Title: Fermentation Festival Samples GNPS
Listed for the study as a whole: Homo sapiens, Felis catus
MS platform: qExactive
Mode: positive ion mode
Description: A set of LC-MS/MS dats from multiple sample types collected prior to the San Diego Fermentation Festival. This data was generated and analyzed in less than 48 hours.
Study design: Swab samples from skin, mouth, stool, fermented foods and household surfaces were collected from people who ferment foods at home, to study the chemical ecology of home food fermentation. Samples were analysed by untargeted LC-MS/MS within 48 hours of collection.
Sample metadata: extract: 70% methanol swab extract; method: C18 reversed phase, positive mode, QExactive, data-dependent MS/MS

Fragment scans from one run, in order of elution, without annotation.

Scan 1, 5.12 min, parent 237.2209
mass_to_charge: [107.086, 109.065, 109.101, 111.081, 111.117, 121.101, 123.117, 125.096, 135.117, 137.132, 139.111, 149.132, 151.148, 163.148, 167.143, 177.163, 219.210, 237.221]
I: [38, 18, 42, 14, 19, 66, 33, 12, 67, 20, 10, 56, 6, 32, 4, 16, 100, 88]

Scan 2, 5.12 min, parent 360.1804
mass_to_charge: [105.034, 149.060, 163.075, 177.091, 279.231]
I: [12, 100, 8, 70, 4]

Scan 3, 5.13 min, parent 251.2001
mass_to_charge: [107.086, 109.101, 111.081, 119.086, 121.101, 123.117, 127.112, 131.086, 133.101, 135.117, 137.096, 137.132, 141.091, 145.101, 147.117, 149.132, 151.111, 153.127, 159.117, 163.111, 173.132, 177.127, 191.180, 195.115, 205.195, 215.179, 233.190, 251.202]
I: [28, 67, 8, 19, 30, 24, 17, 5, 18, 41, 40, 5, 100, 8, 8, 16, 40, 4, 5, 5, 7, 6, 13, 36, 5, 7, 19, 47]

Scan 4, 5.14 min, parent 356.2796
mass_to_charge: [107.086, 109.101, 121.101, 123.117, 128.143, 135.117, 140.107, 142.159, 151.111, 153.091, 153.128, 154.122, 161.096, 172.133, 184.170, 233.226, 249.185, 261.221, 275.202, 278.248, 279.232, 293.211, 296.258, 320.259, 338.269, 356.279]
I: [11, 15, 14, 4, 30, 5, 6, 100, 4, 4, 4, 6, 11, 14, 23, 13, 12, 26, 5, 18, 11, 33, 95, 6, 17, 49]

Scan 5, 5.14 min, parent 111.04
mass_to_charge: [102.957]
I: [100]

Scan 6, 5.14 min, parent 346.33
mass_to_charge: [105.034, 119.049, 149.060, 163.075, 310.310, 328.320, 346.331]
I: [7, 25, 72, 100, 19, 14, 6]

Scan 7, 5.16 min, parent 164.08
mass_to_charge: [105.034, 106.037, 110.068, 113.964, 116.966, 117.966, 119.049, 120.053, 139.982, 140.982, 164.079]
I: [2, 4, 2, 6, 2, 3, 9, 35, 6, 15, 100]

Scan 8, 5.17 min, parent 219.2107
mass_to_charge: [105.070, 107.086, 109.101, 119.085, 121.101, 123.117, 135.117, 137.132, 141.000, 149.132, 163.148, 172.951, 177.163, 201.164, 203.142, 213.875, 219.210]
I: [3, 36, 18, 5, 49, 18, 70, 11, 3, 54, 37, 4, 10, 3, 8, 3, 100]

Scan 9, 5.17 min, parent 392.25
mass_to_charge: [149.023, 150.027, 167.034, 392.248]
I: [100, 50, 5, 65]

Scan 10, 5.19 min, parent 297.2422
mass_to_charge: [107.086, 109.101, 111.081, 121.101, 123.117, 125.096, 131.086, 133.101, 135.117, 137.132, 141.127, 145.101, 147.117, 149.096, 149.132, 151.148, 155.143, 161.133, 163.112, 163.148, 181.159, 233.190, 233.226, 243.210, 251.200, 261.221, 269.092, 279.231]
I: [66, 86, 25, 100, 55, 34, 23, 28, 84, 39, 34, 24, 26, 31, 53, 21, 26, 22, 21, 23, 25, 22, 26, 27, 24, 50, 21, 62]

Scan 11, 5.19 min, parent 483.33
mass_to_charge: [123.080, 125.096, 153.091, 163.075, 171.101, 189.112, 277.215, 287.201, 293.211, 307.227, 319.227, 383.295, 401.305, 411.288, 419.315, 429.300, 447.310, 465.318]
I: [47, 26, 5, 4, 4, 14, 4, 14, 5, 5, 10, 11, 46, 24, 27, 100, 51, 14]

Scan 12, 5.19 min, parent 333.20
mass_to_charge: [105.034, 106.037, 149.060, 150.063, 333.203]
I: [11, 4, 69, 71, 100]

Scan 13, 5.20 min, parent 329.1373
mass_to_charge: [105.034, 109.101, 119.049, 149.060, 163.075, 294.213]
I: [23, 7, 35, 77, 100, 6]

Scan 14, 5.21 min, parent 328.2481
mass_to_charge: [105.070, 107.086, 109.101, 111.080, 117.070, 119.085, 121.101, 125.096, 131.085, 133.101, 135.080, 137.096, 139.112, 145.101, 149.096, 151.112, 159.116, 161.133, 163.112, 177.128, 179.143, 193.158, 223.133, 247.205, 257.189, 265.215, 275.200, 293.211]
I: [17, 33, 31, 6, 9, 8, 16, 100, 7, 56, 16, 17, 7, 8, 20, 47, 8, 8, 27, 18, 6, 8, 17, 45, 15, 10, 75, 67]

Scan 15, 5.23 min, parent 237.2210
mass_to_charge: [107.086, 109.101, 111.081, 111.117, 113.060, 121.101, 123.117, 125.060, 125.096, 135.117, 137.132, 139.112, 149.132, 151.148, 153.127, 163.148, 165.164, 177.164, 181.158, 191.180, 219.175, 219.210, 237.221]
I: [43, 50, 17, 14, 9, 69, 40, 12, 9, 64, 20, 11, 54, 4, 4, 28, 4, 15, 4, 11, 6, 88, 100]

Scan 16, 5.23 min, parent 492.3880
mass_to_charge: [102.055, 106.132, 109.101, 114.041, 126.055, 130.998, 144.065, 181.085, 204.086, 306.316, 312.325, 320.294, 334.209, 336.326, 354.336, 378.337, 390.336, 396.347, 408.348, 438.357, 456.368, 457.333, 474.378]
I: [6, 4, 5, 5, 5, 4, 9, 5, 5, 8, 50, 75, 6, 55, 70, 11, 6, 26, 11, 50, 100, 7, 76]

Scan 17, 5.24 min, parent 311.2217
mass_to_charge: [107.050, 107.086, 109.101, 113.096, 119.086, 121.101, 125.096, 131.085, 133.101, 135.081, 135.116, 137.096, 139.112, 145.101, 149.096, 151.112, 159.117, 163.112, 165.127, 167.107, 177.127, 191.143, 194.125, 229.194, 247.205, 257.190, 275.200, 293.210]
I: [14, 31, 37, 17, 24, 28, 100, 19, 17, 17, 17, 23, 15, 14, 22, 36, 14, 28, 16, 19, 28, 21, 14, 14, 51, 18, 58, 71]

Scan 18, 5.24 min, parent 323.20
mass_to_charge: [137.000, 155.010, 211.073, 217.195]
I: [100, 16, 19, 4]

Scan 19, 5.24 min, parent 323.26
mass_to_charge: [137.000, 155.010, 211.073, 217.195]
I: [100, 16, 18, 5]

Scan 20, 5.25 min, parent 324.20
mass_to_charge: [137.000, 138.003, 155.010, 156.014, 211.073, 212.076, 218.198]
I: [100, 25, 16, 5, 12, 10, 7]

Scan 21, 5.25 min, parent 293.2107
mass_to_charge: [105.070, 107.049, 107.086, 109.065, 109.101, 119.086, 121.101, 123.080, 125.096, 131.086, 133.101, 135.080, 135.117, 145.101, 147.117, 149.096, 151.112, 159.117, 163.111, 165.127, 177.127, 179.143, 223.133, 229.194, 247.205, 257.189, 275.200, 293.210]
I: [14, 9, 20, 10, 17, 14, 14, 8, 32, 10, 15, 10, 13, 12, 14, 38, 35, 10, 22, 9, 14, 34, 9, 9, 26, 13, 47, 100]

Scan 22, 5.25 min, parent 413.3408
mass_to_charge: [105.070, 107.086, 109.102, 119.085, 121.101, 123.117, 133.101, 135.117, 145.101, 147.117, 149.133, 157.101, 159.117, 161.132, 173.132, 187.148, 199.148, 211.148, 213.164, 251.179, 253.195, 269.190, 271.205, 293.226, 311.237, 377.320, 395.331, 413.342]
I: [30, 33, 54, 34, 44, 46, 45, 35, 41, 49, 39, 40, 91, 44, 34, 32, 36, 30, 28, 49, 41, 47, 47, 35, 34, 65, 100, 46]

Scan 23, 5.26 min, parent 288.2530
mass_to_charge: [105.070, 107.086, 109.101, 111.117, 119.085, 121.101, 123.117, 133.101, 135.117, 137.096, 137.133, 147.117, 149.132, 151.112, 151.148, 161.132, 163.148, 165.127, 175.149, 184.072, 193.195, 217.195, 235.206, 240.100, 271.227]
I: [4, 11, 26, 18, 12, 20, 15, 31, 25, 14, 17, 17, 5, 13, 14, 20, 5, 13, 6, 5, 16, 100, 52, 5, 4]

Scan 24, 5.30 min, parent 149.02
mass_to_charge: [105.034, 149.023]
I: [100, 28]

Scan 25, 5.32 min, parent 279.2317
mass_to_charge: [105.070, 107.086, 109.101, 119.086, 121.101, 123.117, 131.086, 133.101, 135.117, 137.132, 145.101, 147.117, 149.023, 149.096, 149.132, 151.148, 159.117, 161.132, 163.112, 163.148, 173.132, 177.127, 187.148, 191.143, 209.154, 243.210, 261.221, 279.231]
I: [9, 27, 100, 12, 28, 62, 14, 11, 27, 37, 11, 12, 11, 12, 20, 12, 16, 9, 12, 10, 31, 14, 12, 9, 8, 8, 9, 29]

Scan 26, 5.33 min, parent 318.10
mass_to_charge: [179.001, 197.012, 215.022]
I: [21, 100, 36]

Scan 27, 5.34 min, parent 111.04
mass_to_charge: [111.044, 111.081, 111.092]
I: [50, 100, 51]

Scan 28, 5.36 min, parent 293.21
mass_to_charge: [105.070, 107.086, 109.101, 111.044, 117.070, 119.086, 121.101, 123.081, 125.060, 131.085, 133.101, 135.080, 135.117, 141.127, 145.101, 147.117, 149.096, 149.132, 151.075, 151.111, 159.117, 163.112, 177.127, 193.159, 212.984, 247.205, 275.200, 293.209]
I: [5, 8, 5, 3, 3, 3, 5, 5, 7, 3, 5, 5, 4, 8, 3, 3, 6, 3, 3, 10, 4, 5, 3, 4, 3, 34, 13, 100]

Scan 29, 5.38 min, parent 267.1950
mass_to_charge: [105.070, 107.086, 109.065, 109.101, 111.044, 119.086, 133.101, 151.112, 167.107, 185.133, 189.163, 207.174, 249.185, 267.196]
I: [17, 100, 5, 6, 4, 4, 17, 6, 42, 11, 20, 39, 4, 26]

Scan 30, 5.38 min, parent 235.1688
mass_to_charge: [105.034, 105.070, 107.086, 109.101, 119.086, 121.101, 123.117, 133.101, 135.117, 147.116, 161.133, 179.106, 189.163, 217.195, 235.169]
I: [34, 15, 100, 8, 5, 7, 6, 18, 5, 6, 5, 20, 7, 15, 73]

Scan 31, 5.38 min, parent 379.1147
mass_to_charge: [105.034, 163.075]
I: [31, 100]

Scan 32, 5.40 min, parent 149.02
mass_to_charge: [105.034, 121.029, 149.023]
I: [100, 7, 34]

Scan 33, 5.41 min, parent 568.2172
mass_to_charge: [105.034, 149.060, 193.086]
I: [13, 100, 13]

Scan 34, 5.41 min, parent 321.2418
mass_to_charge: [105.070, 107.050, 107.086, 109.101, 111.081, 117.070, 119.086, 121.101, 125.096, 131.086, 133.101, 135.117, 145.101, 147.116, 149.096, 151.112, 159.117, 161.096, 161.132, 163.112, 173.132, 177.127, 219.175, 229.195, 239.179, 275.200, 303.231, 321.241]
I: [42, 64, 77, 29, 27, 31, 63, 37, 28, 30, 63, 30, 41, 55, 45, 25, 51, 28, 48, 81, 49, 32, 36, 38, 26, 100, 28, 81]

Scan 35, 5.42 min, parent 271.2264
mass_to_charge: [107.086, 109.101, 111.081, 111.117, 113.096, 119.086, 121.101, 123.117, 125.096, 125.133, 127.112, 133.101, 135.117, 137.096, 137.133, 139.112, 141.127, 147.117, 151.111, 151.148, 153.127, 161.133, 165.127, 175.148, 207.211, 217.195, 225.221, 235.205]
I: [27, 38, 7, 19, 100, 12, 17, 23, 8, 4, 9, 27, 16, 4, 15, 4, 8, 21, 9, 12, 8, 19, 8, 12, 7, 30, 17, 13]

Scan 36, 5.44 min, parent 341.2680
mass_to_charge: [105.034, 105.070, 107.086, 109.101, 113.096, 119.086, 121.101, 123.117, 131.085, 133.101, 135.117, 145.101, 147.117, 149.060, 149.132, 159.117, 161.132, 163.148, 171.117, 173.132, 175.148, 185.132, 187.148, 189.164, 191.143, 241.195, 259.205, 277.216]
I: [35, 15, 48, 28, 9, 22, 53, 9, 19, 27, 45, 15, 28, 100, 31, 14, 17, 14, 8, 40, 11, 10, 17, 10, 11, 8, 12, 17]

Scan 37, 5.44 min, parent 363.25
mass_to_charge: [105.034, 106.037, 163.075, 164.079, 165.081, 166.083, 197.012, 198.015, 215.022, 363.250]
I: [98, 30, 39, 22, 9, 4, 18, 5, 6, 100]

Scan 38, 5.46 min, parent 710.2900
mass_to_charge: [105.034, 106.037, 163.075, 164.079, 365.135, 366.139, 367.141, 368.144]
I: [20, 5, 19, 7, 49, 100, 99, 50]

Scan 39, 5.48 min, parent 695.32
mass_to_charge: [105.034, 163.075, 235.005, 253.016, 293.047, 311.057, 333.150, 335.166, 339.031, 353.177, 397.073]
I: [25, 46, 5, 11, 7, 18, 8, 100, 6, 40, 5]

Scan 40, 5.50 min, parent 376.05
mass_to_charge: [105.034, 106.037, 118.050, 163.076, 164.078, 264.019, 331.134, 333.151, 335.166, 353.176]
I: [100, 12, 6, 30, 6, 17, 8, 22, 94, 44]

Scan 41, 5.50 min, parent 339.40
mass_to_charge: [105.034, 125.000, 152.995, 171.005, 227.067, 275.200, 321.241]
I: [13, 22, 37, 100, 33, 11, 4]

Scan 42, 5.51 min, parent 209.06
mass_to_charge: [105.034, 135.117, 179.002, 197.012]
I: [100, 4, 13, 62]

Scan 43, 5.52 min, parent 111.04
mass_to_charge: [111.044, 111.055, 111.081, 111.092]
I: [37, 10, 100, 33]

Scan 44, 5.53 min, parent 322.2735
mass_to_charge: [105.070, 107.086, 109.101, 117.070, 119.086, 121.101, 123.117, 131.086, 133.101, 135.117, 137.133, 144.102, 145.101, 147.117, 149.133, 151.148, 159.117, 161.132, 163.148, 173.133, 175.148, 177.163, 187.148, 243.210, 261.221, 304.263, 305.246, 322.275]
I: [28, 82, 92, 15, 36, 100, 44, 37, 36, 75, 21, 7, 24, 29, 47, 6, 21, 26, 29, 34, 15, 16, 22, 31, 47, 71, 23, 32]

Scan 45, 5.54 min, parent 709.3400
mass_to_charge: [243.099, 365.135, 366.139, 367.141]
I: [5, 71, 100, 70]

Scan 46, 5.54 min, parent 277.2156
mass_to_charge: [105.070, 107.086, 109.065, 109.101, 119.086, 121.101, 123.117, 125.096, 131.086, 133.101, 135.117, 147.117, 149.133, 151.112, 161.132, 163.148, 165.127, 171.116, 175.148, 179.002, 179.143, 185.132, 197.012, 231.090, 231.210, 241.195, 259.205, 277.216]
I: [44, 63, 20, 44, 38, 39, 17, 19, 12, 54, 36, 41, 28, 93, 31, 12, 33, 13, 13, 12, 15, 10, 32, 10, 15, 12, 17, 100]

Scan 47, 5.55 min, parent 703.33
mass_to_charge: [105.034, 106.037, 163.075, 164.079]
I: [25, 5, 100, 33]

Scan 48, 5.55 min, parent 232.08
mass_to_charge: [105.034, 163.075, 179.001, 197.012, 215.022]
I: [100, 7, 11, 60, 23]

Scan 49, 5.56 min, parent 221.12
mass_to_charge: [105.034, 106.037, 109.102, 163.075, 175.028, 197.012]
I: [100, 4, 5, 34, 8, 12]

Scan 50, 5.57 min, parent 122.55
mass_to_charge: [100.025, 105.034, 116.966]
I: [100, 69, 17]

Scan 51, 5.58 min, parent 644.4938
mass_to_charge: [111.117, 117.091, 131.070, 133.086, 177.112]
I: [7, 10, 5, 100, 22]
